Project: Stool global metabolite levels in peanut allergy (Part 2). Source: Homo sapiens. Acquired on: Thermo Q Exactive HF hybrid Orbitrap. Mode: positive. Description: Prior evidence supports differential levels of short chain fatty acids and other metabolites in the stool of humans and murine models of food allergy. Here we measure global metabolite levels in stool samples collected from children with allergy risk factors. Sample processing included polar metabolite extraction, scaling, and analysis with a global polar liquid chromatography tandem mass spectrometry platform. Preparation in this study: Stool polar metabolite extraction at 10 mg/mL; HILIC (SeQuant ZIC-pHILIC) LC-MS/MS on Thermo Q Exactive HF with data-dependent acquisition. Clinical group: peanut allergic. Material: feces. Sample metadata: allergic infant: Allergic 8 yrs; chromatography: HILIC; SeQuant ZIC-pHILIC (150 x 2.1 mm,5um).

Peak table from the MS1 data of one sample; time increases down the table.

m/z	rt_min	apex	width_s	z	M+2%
90.0707	11.00	1.9e5	6	-	-
163.1332	11.00	1.5e5	10	-	-
171.1499	11.00	1.4e5	11	-	-
140.0349	11.00	1.1e5	8	-	-
88.0764	11.00	1.1e5	19	-	-
276.1927	11.03	6.8e5	12	1	-
271.1272	11.03	3.9e5	17	-	-
187.0704	11.03	3.7e5	13	-	-
156.0413	11.03	3.0e5	11	-	-
231.0967	11.03	2.8e5	27	-	-
306.1360	11.03	2.3e5	14	-	-
139.0183	11.03	2.3e5	21	-	-
191.0777	11.03	2.3e5	10	-	-
171.1133	11.03	2.1e5	8	-	-
301.1489	11.03	2.0e5	29	1	-
229.0831	11.03	2.0e5	15	-	-
152.1286	11.03	1.9e5	30	-	-
288.1090	11.03	1.7e5	32	-	-
185.1655	11.03	1.3e5	25	-	-
229.0809	11.03	1.3e5	15	-	-
128.0713	11.03	1.1e5	10	-	-
276.1906	11.05	6.0e5	17	1	-
90.0401	11.05	5.8e5	4	-	-
90.0708	11.05	2.8e5	7	-	-
186.0769	11.05	2.0e5	12	-	-
285.1456	11.05	1.2e5	13	-	-
231.1463	11.05	1.2e5	19	-	-
165.0550	11.05	1.1e5	11	-	-
213.0588	11.05	1.1e5	14	-	-
231.0986	11.07	3.0e5	22	-	-
258.1088	11.07	2.3e5	19	-	-
86.0971	11.07	1.7e5	15	-	-
90.0711	11.09	6.8e5	5	-	-
357.1574	11.09	3.7e5	12	1	-
307.1484	11.09	3.6e5	24	-	-
357.1608	11.09	3.3e5	16	-	-
156.0425	11.09	2.1e5	19	-	-
258.1110	11.09	2.0e5	17	-	-
222.0983	11.09	1.7e5	11	-	-
253.1560	11.09	1.2e5	33	-	-
307.1512	11.11	4.6e5	18	1	-
131.0819	11.11	4.3e5	16	-	-
273.1093	11.11	2.5e5	35	1	-
225.1304	11.11	2.1e5	26	-	-
285.1438	11.11	1.5e5	14	-	-
383.1141	11.11	1.2e5	53	-	-
89.8528	11.13	1.8e5	9	-	-
90.0664	11.13	1.7e5	7	-	-
213.0604	11.13	1.1e5	14	-	-
164.0854	11.16	1.9e5	6	-	-
264.1203	11.16	1.3e5	19	-	-
233.0641	11.18	5.4e5	17	-	-
273.1067	11.18	2.8e5	21	1	-
225.1325	11.18	2.2e5	30	-	-
121.0696	11.18	2.1e5	7	-	-
90.0863	11.18	2.0e5	11	-	-
264.1178	11.18	1.7e5	17	-	-
131.0821	11.21	5.3e5	15	-	-
91.0526	11.21	5.0e5	20	-	-
233.0623	11.21	5.0e5	16	-	-
270.1196	11.21	2.5e5	29	-	-
276.1454	11.21	2.2e5	22	1	-
102.0918	11.21	2.1e5	7	-	-
171.1133	11.21	2.0e5	8	-	-
141.0664	11.21	1.7e5	6	-	-
304.1488	11.21	1.2e5	18	-	-
253.1534	11.21	1.2e5	33	-	-
470.1859	11.21	1.1e5	17	-	-
302.1697	11.21	1.1e5	28	-	-
134.0815	11.23	6.7e5	10	-	-
270.1168	11.23	2.9e5	22	-	-
261.1432	11.23	2.6e5	19	-	-
276.1428	11.23	2.1e5	22	1	-
251.1103	11.23	1.7e5	18	-	-
212.0529	11.23	1.7e5	4	-	-
192.1238	11.23	1.4e5	25	-	-
317.1948	11.23	1.3e5	18	-	-
130.0698	11.23	1.1e5	8	-	-
150.0763	11.25	1.7e5	6	-	-
130.0504	11.25	1.6e5	7	-	-
293.0855	11.27	2.6e5	33	-	-
260.1423	11.27	2.5e5	17	-	-
230.1318	11.27	2.1e5	32	-	-
89.8528	11.27	1.9e5	6	-	-
90.2592	11.27	1.8e5	6	-	-
90.0865	11.27	1.7e5	17	-	-
90.0655	11.27	1.5e5	14	-	-
406.1300	11.27	1.3e5	19	-	-
402.1590	11.27	1.1e5	19	-	-
90.0403	11.29	6.7e5	12	-	-
293.0827	11.29	3.0e5	37	-	-
159.0771	11.29	2.5e5	9	-	-
86.0971	11.29	1.9e5	33	-	-
90.0468	11.29	1.7e5	19	-	-
163.1335	11.29	1.3e5	18	-	-
90.0404	11.31	6.9e5	6	-	-
260.0753	11.31	5.5e5	14	-	-
240.1413	11.31	1.8e5	14	-	-
251.1127	11.31	1.8e5	16	-	-
178.1082	11.31	1.5e5	14	-	-
